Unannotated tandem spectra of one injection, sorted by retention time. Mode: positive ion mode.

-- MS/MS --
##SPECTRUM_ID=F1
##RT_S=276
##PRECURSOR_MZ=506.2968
  (191.0697 7303)
  (193.1582 6503)
  (206.0762 6400)
  (263.9956 7103)
  (267.0957 6503)
  (268.9801 7000)
  (369.2017 5903)
  (393.2032 6103)
  (454.9317 6303)
  (471.2577 10000)

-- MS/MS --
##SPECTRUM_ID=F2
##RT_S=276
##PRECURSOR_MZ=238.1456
  (95.0816 3706)
  (117.0890 3447)
  (131.0851 3706)
  (136.1123 3965)
  (163.0754 3706)
  (178.1291 5347)
  (179.1362 4397)
  (238.1468 10000)

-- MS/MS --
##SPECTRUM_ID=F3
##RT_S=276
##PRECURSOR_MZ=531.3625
  (102.0653 5933)
  (125.0986 7373)
  (169.0854 5933)
  (177.1089 6104)
  (193.0477 6523)
  (237.0773 10000)
  (253.1660 6016)
  (289.1171 6440)
  (335.2232 5933)
  (455.0420 9575)

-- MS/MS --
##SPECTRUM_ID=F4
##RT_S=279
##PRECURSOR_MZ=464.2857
  (107.0861 7876)
  (115.0800 8752)
  (244.9374 8253)
  (245.1421 9251)
  (249.1116 9501)
  (282.2061 8874)
  (365.2122 9251)
  (410.2193 10000)
  (431.0846 8003)
  (462.2813 9251)

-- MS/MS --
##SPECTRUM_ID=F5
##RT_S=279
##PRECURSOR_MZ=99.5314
  (79.0183 10000)
  (83.0497 5928)
  (88.0242 7407)
  (97.0298 6294)

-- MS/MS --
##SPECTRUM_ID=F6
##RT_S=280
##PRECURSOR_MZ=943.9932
  (123.0835 3386)
  (191.0696 3809)
  (236.7744 3174)
  (401.0349 3123)
  (487.2393 3333)
  (546.3061 3174)
  (556.3696 3123)
  (843.9406 3015)
  (861.1852 3599)
  (943.9886 10000)

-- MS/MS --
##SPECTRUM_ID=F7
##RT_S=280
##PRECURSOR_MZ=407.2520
  (98.0389 2832)
  (121.0401 3584)
  (225.1100 3005)
  (230.1680 3005)
  (244.1384 3296)
  (286.7087 3005)
  (326.8358 2947)
  (348.0978 3005)
  (392.2576 2947)
  (407.2535 10000)

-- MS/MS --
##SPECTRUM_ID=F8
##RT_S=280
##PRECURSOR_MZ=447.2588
  (99.0829 4741)
  (139.0535 5112)
  (139.0759 5039)
  (139.1134 10000)
  (151.1143 5039)
  (241.1441 6816)
  (245.1440 5483)
  (259.1513 6665)
  (298.1472 5850)
  (445.2821 6074)

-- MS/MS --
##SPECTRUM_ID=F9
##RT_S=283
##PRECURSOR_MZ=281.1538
  (123.0437 7051)
  (179.0799 4263)
  (187.1142 5083)
  (197.0594 3196)
  (199.0709 4016)
  (211.0744 6475)
  (236.1721 3442)
  (262.0417 5981)
  (264.8779 3196)
  (281.1496 10000)

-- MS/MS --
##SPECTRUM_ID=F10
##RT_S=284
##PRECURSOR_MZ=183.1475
  (97.9680 5737)
  (100.0727 4783)
  (101.0755 3914)
  (122.0249 4434)
  (134.1595 4348)
  (153.0571 3826)
  (155.0680 4695)
  (156.1359 4087)
  (159.9654 10000)
  (183.1505 5479)

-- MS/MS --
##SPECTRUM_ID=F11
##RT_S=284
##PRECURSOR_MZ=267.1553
  (93.0743 4067)
  (115.0756 5591)
  (135.1168 4238)
  (140.1187 7036)
  (177.0559 3389)
  (177.0744 4832)
  (189.1264 4321)
  (229.0925 3389)
  (233.0754 4067)
  (267.1580 10000)

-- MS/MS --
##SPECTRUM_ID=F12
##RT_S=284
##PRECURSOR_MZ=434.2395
  (109.1032 7612)
  (125.0986 7046)
  (173.0860 7388)
  (207.0590 7729)
  (228.1247 8296)
  (262.2139 10000)
  (265.1142 6704)
  (301.1167 7388)
  (365.2715 8750)
  (417.2047 8521)

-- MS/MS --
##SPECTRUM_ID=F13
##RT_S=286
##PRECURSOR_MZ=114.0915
  (102.0231 1425)
  (114.0913 10000)

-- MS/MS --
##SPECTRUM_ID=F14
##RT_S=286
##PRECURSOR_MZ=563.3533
  (133.0856 3333)
  (143.1065 3235)
  (251.2023 3137)
  (253.1785 2991)
  (274.1691 3137)
  (288.9649 2942)
  (354.1060 2893)
  (451.2883 3235)
  (561.3402 4363)
  (563.3543 10000)

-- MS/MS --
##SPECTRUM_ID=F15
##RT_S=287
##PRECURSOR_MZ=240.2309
  (97.0984 2283)
  (123.1144 540)
  (221.1531 2117)
  (240.2324 10000)

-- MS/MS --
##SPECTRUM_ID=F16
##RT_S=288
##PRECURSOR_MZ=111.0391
  (91.0982 1727)
  (99.0137 7090)
  (111.0429 10000)

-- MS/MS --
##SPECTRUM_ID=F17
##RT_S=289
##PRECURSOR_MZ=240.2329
  (89.0606 7839)
  (160.0913 8378)
  (163.0756 7028)
  (179.0562 2297)
  (183.1734 10000)
  (231.7755 6619)

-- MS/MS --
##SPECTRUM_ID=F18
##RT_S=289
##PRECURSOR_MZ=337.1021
  (111.0785 8718)
  (116.1102 6795)
  (123.1144 8077)
  (127.1504 6538)
  (143.0519 9615)
  (150.1105 5385)
  (151.0961 6282)
  (223.1146 6538)
  (279.1521 6538)
  (335.2159 10000)

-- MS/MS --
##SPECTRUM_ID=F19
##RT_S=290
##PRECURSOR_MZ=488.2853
  (81.0725 4800)
  (137.0975 5439)
  (167.1058 5122)
  (173.1263 5039)
  (197.1210 5278)
  (227.1311 7842)
  (295.1845 4719)
  (453.2440 10000)
  (455.3477 4961)
  (469.2341 4719)

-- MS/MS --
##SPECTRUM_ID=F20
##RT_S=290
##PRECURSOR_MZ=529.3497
  (113.0588 5371)
  (133.0847 6196)
  (165.1000 5620)
  (171.1207 5703)
  (175.1094 6196)
  (295.1960 6035)
  (325.2531 6279)
  (338.2219 7271)
  (474.0564 5371)
  (529.3467 10000)

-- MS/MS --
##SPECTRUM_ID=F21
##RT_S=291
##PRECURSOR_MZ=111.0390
  (88.0234 10000)
  (96.0124 5674)
  (96.0299 2365)
  (97.0279 3379)
  (100.0391 5337)
  (111.0401 4189)

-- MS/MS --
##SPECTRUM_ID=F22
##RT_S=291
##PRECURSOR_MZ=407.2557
  (109.1013 3291)
  (121.0411 3228)
  (123.0395 3545)
  (139.0504 3608)
  (201.1465 3481)
  (297.2180 3545)
  (363.9978 3291)
  (387.2307 4241)
  (405.2459 5571)
  (407.2499 10000)

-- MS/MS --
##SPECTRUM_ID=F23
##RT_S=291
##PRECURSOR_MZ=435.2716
  (137.0579 7776)
  (143.1067 7286)
  (203.1702 7900)
  (293.7189 9133)
  (381.2610 7776)
  (392.4116 8519)
  (414.2921 7162)
  (419.2636 10000)
  (430.2886 8148)
  (433.6766 8148)

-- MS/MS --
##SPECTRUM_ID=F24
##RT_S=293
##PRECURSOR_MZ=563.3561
  (89.0587 6240)
  (156.0400 5186)
  (163.1163 4285)
  (166.0900 4512)
  (185.1264 5337)
  (359.2308 4587)
  (479.3384 6240)
  (505.2803 5112)
  (561.3390 5938)
  (563.3542 10000)

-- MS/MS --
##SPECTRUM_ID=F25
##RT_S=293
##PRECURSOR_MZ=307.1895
  (153.0597 5244)
  (153.1261 5903)
  (163.1111 5166)
  (189.0910 4509)
  (191.1165 3936)
  (205.1186 5576)
  (238.0855 5903)
  (239.1572 3525)
  (289.1810 10000)
  (307.1909 4836)

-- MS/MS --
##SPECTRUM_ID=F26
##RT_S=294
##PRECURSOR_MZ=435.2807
  (118.0870 2242)
  (139.0487 7012)
  (215.1284 2456)
  (227.1171 2064)
  (292.8744 2527)
  (415.2270 2029)
  (420.3385 2135)
  (426.1458 2029)
  (433.2622 2170)
  (435.2827 10000)

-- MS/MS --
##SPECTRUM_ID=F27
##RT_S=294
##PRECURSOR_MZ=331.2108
  (97.1034 5405)
  (107.0840 3953)
  (134.0997 4275)
  (149.0607 10000)
  (158.9639 4597)
  (259.2017 4194)
  (277.2177 4839)
  (285.1591 3953)
  (314.2113 5000)
  (316.0902 4355)

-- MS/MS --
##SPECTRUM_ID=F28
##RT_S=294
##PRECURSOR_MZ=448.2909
  (98.1039 8452)
  (131.0851 7261)
  (133.0644 10000)
  (243.1486 7021)
  (253.1438 7021)
  (262.1352 7500)
  (293.2215 7979)
  (304.8608 7021)
  (337.1038 7261)
  (413.2500 9287)

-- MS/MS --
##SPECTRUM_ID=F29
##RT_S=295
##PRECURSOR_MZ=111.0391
  (79.0165 4014)
  (87.0033 3945)
  (88.0211 4829)
  (95.9870 4014)
  (96.0104 8438)
  (97.0318 10000)
  (99.0137 4761)
  (99.9495 2041)
  (109.0368 3743)
  (111.0408 4421)

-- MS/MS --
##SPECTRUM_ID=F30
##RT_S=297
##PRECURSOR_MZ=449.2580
  (140.0647 7912)
  (167.0726 8213)
  (231.1795 9106)
  (245.1334 7912)
  (292.2386 9407)
  (311.2352 8509)
  (397.2160 9106)
  (434.1898 8065)
  (434.2560 8213)
  (447.2097 10000)

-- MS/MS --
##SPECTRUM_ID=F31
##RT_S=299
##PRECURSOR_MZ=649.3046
  (95.0486 1841)
  (118.8443 1659)
  (150.0933 1727)
  (155.0706 5977)
  (163.1136 1864)
  (173.0781 2954)
  (217.1081 2681)
  (372.2127 1886)
  (613.3262 1772)
  (649.3077 10000)

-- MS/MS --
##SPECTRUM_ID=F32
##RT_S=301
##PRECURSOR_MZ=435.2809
  (139.0502 5000)
  (139.1102 6548)
  (143.1041 5361)
  (209.0432 7271)
  (288.8670 5093)
  (293.1398 5000)
  (331.0903 5000)
  (433.2333 5361)
  (433.2623 7363)
  (435.2807 10000)

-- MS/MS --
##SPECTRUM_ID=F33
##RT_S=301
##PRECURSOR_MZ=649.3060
  (102.0693 2307)
  (133.0834 2343)
  (146.0969 2761)
  (155.0694 3428)
  (189.0198 3496)
  (193.0477 5522)
  (263.0210 2551)
  (443.2207 2378)
  (605.2739 3076)
  (649.3110 10000)

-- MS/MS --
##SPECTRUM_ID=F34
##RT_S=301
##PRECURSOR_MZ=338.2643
  (151.1147 9844)
  (187.1196 7144)
  (240.9743 7144)
  (261.1961 9045)
  (263.1983 7778)
  (293.2112 6189)
  (295.1547 10000)
  (296.2623 8411)
  (336.1555 8411)
  (338.2618 9844)

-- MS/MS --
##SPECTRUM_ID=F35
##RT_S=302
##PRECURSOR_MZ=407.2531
  (121.0361 2930)
  (126.0967 3030)
  (205.1978 3687)
  (224.1252 3132)
  (249.1555 2827)
  (284.8168 3232)
  (293.1773 2981)
  (389.2320 5200)
  (389.2448 3838)
  (407.2570 10000)

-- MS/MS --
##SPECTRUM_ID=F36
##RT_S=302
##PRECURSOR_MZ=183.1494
  (95.0893 5383)
  (114.9840 4614)
  (123.1166 4904)
  (130.0448 5482)
  (141.9603 5287)
  (156.1369 10000)
  (157.1445 2020)
  (159.9705 4518)
  (165.0923 5769)
  (180.0123 5000)

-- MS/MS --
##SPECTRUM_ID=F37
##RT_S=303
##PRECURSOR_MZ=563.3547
  (131.8350 7012)
  (168.1071 5981)
  (203.1191 5889)
  (206.1276 10000)
  (321.1823 5605)
  (417.2143 5605)
  (447.2603 7290)
  (462.2838 5703)
  (561.3368 9907)
  (563.3514 7012)

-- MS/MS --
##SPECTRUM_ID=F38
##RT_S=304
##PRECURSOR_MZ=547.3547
  (107.9642 8114)
  (113.9609 8259)
  (118.0870 8114)
  (149.0212 10000)
  (231.1311 9274)
  (251.1267 9562)
  (273.1036 8259)
  (283.1584 8547)
  (531.2867 8985)
  (532.3961 9562)

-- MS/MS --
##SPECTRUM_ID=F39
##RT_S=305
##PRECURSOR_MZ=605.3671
  (88.0223 5469)
  (102.0712 6001)
  (123.0834 4399)
  (193.0542 10000)
  (213.0051 4268)
  (272.0959 4468)
  (314.8860 4734)
  (364.8914 5200)
  (403.1474 4399)
  (605.3712 5269)

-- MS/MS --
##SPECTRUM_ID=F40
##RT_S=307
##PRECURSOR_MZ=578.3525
  (81.0689 5195)
  (133.0841 10000)
  (167.1085 5117)
  (171.0998 4802)
  (187.1088 5195)
  (213.1184 4961)
  (373.2259 5825)
  (385.2359 5117)
  (402.2261 5195)
  (561.3369 6221)

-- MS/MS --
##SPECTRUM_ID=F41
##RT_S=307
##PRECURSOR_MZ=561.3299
  (124.0779 10000)
  (125.0942 6802)
  (126.0989 7700)
  (191.1164 6699)
  (213.1096 6802)
  (229.1618 7402)
  (277.9344 6899)
  (315.1543 6699)
  (373.2259 8101)
  (495.2980 7300)

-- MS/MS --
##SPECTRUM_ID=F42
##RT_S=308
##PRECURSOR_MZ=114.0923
  (91.5959 1696)
  (103.5447 2262)
  (114.0932 10000)

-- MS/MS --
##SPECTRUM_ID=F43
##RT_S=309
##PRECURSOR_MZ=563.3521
  (140.0693 8116)
  (175.1144 8552)
  (179.1038 9564)
  (265.1659 9273)
  (279.1883 8116)
  (305.2877 9273)
  (323.1992 7971)
  (373.2180 8116)
  (377.1956 10000)
  (561.3492 7971)

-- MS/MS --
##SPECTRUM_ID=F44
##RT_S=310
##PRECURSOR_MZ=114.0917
  (96.0824 1172)
  (114.0922 10000)

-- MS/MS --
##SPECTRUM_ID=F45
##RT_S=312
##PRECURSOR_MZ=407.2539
  (121.0389 2291)
  (158.9814 2400)
  (269.1675 2510)
  (285.1758 1927)
  (289.0934 1927)
  (304.8677 2181)
  (368.8758 2146)
  (389.2467 3999)
  (405.2224 1964)
  (407.2528 10000)

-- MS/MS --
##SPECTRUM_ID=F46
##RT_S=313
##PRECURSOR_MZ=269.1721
  (149.1305 1835)
  (189.1921 2751)
  (195.1415 1987)
  (207.1478 1193)
  (250.7584 1376)
  (250.9347 1682)
  (251.1646 2141)
  (253.1660 1560)
  (254.2616 1682)
  (269.1690 10000)

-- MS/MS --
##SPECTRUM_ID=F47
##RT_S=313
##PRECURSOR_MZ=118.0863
  (78.9900 2333)
  (118.0870 10000)

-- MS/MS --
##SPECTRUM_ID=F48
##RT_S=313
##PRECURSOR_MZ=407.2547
  (97.1043 2571)
  (115.0406 2771)
  (121.0383 5381)
  (122.0425 2529)
  (125.0897 2690)
  (151.0740 2490)
  (157.1246 2651)
  (359.2194 2369)
  (389.2399 5503)
  (407.2547 10000)

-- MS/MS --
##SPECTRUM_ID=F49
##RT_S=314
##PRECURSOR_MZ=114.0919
  (112.5078 2920)
  (114.0914 10000)

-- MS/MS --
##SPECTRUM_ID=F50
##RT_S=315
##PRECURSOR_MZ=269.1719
  (151.1156 8442)
  (161.1342 5688)
  (173.1288 4863)
  (186.9240 4128)
  (199.1636 4678)
  (228.1489 3945)
  (233.2273 5503)
  (251.2046 5869)
  (253.2292 6699)
  (269.1686 10000)

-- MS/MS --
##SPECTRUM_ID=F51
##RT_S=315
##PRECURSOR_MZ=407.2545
  (113.0609 3586)
  (139.0783 3384)
  (173.1158 2930)
  (181.1289 3484)
  (187.1496 3132)
  (219.0631 2878)
  (229.1288 3635)
  (311.2248 2930)
  (405.2299 3132)
  (407.2520 10000)

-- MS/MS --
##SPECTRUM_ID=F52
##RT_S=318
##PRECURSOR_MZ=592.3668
  (121.0628 6636)
  (144.0760 6929)
  (207.1048 6929)
  (227.1276 8315)
  (295.2333 6533)
  (326.9616 7227)
  (359.7168 6929)
  (389.1966 6929)
  (415.2327 10000)
  (557.3311 9702)

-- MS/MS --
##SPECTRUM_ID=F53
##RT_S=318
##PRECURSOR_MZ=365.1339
  (135.1122 4753)
  (136.9205 4673)
  (154.9295 4426)
  (230.1620 5410)
  (233.0785 4590)
  (239.1447 5981)
  (251.1929 4263)
  (275.1938 3770)
  (337.8817 4343)
  (365.1303 10000)

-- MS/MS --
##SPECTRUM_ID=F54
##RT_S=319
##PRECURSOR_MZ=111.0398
  (87.0015 5728)
  (88.0243 10000)
  (96.0143 4580)
  (97.0279 8091)
  (99.0106 5039)
  (100.0152 3665)
  (111.0366 2900)

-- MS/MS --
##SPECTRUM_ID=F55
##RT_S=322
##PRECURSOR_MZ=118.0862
  (82.0130 1525)
  (118.0872 10000)

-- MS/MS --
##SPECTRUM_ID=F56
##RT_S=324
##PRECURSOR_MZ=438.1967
  (139.0548 2084)
  (158.9688 1459)
  (189.0990 1459)
  (207.1075 2110)
  (310.2359 3542)
  (361.1243 1614)
  (394.0666 1693)
  (398.2052 1641)
  (403.2534 1485)
  (438.1939 10000)

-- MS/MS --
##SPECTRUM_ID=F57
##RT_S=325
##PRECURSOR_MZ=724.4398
  (133.0852 939)
  (195.0610 657)
  (213.1417 771)
  (324.0960 1095)
  (437.1941 10000)
  (437.2426 1064)
  (438.1978 2869)
  (468.2956 646)
  (595.3431 792)
  (685.2770 657)

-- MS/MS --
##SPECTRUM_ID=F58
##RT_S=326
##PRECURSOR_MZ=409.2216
  (83.8688 6182)
  (192.1787 5454)
  (227.1262 5273)
  (281.1085 4819)
  (292.1469 5273)
  (311.1441 5361)
  (355.3642 4910)
  (378.6801 7002)
  (393.3413 5635)
  (409.2190 10000)

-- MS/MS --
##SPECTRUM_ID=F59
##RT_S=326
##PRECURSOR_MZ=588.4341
  (141.0900 7473)
  (143.1066 8679)
  (155.1053 7473)
  (193.0450 8313)
  (200.1214 7710)
  (251.1268 7832)
  (269.1954 6992)
  (285.8410 8076)
  (477.3036 7351)
  (553.3510 10000)

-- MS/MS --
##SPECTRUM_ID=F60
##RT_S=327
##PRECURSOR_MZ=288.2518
  (80.9454 7971)
  (90.9786 7811)
  (106.0843 7501)
  (106.1009 10000)
  (193.1582 7501)
  (216.1822 7971)
  (227.2046 9375)
  (228.1998 7656)
  (251.1330 8906)
  (270.2432 7971)

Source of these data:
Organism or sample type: Homo sapiens
MS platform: maXis
Run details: treatment: personal products resumed; time: week 9; method: C18 positive ESI, maXis Q-TOF; clinical group: healthy; material: skin swab, Arm
Data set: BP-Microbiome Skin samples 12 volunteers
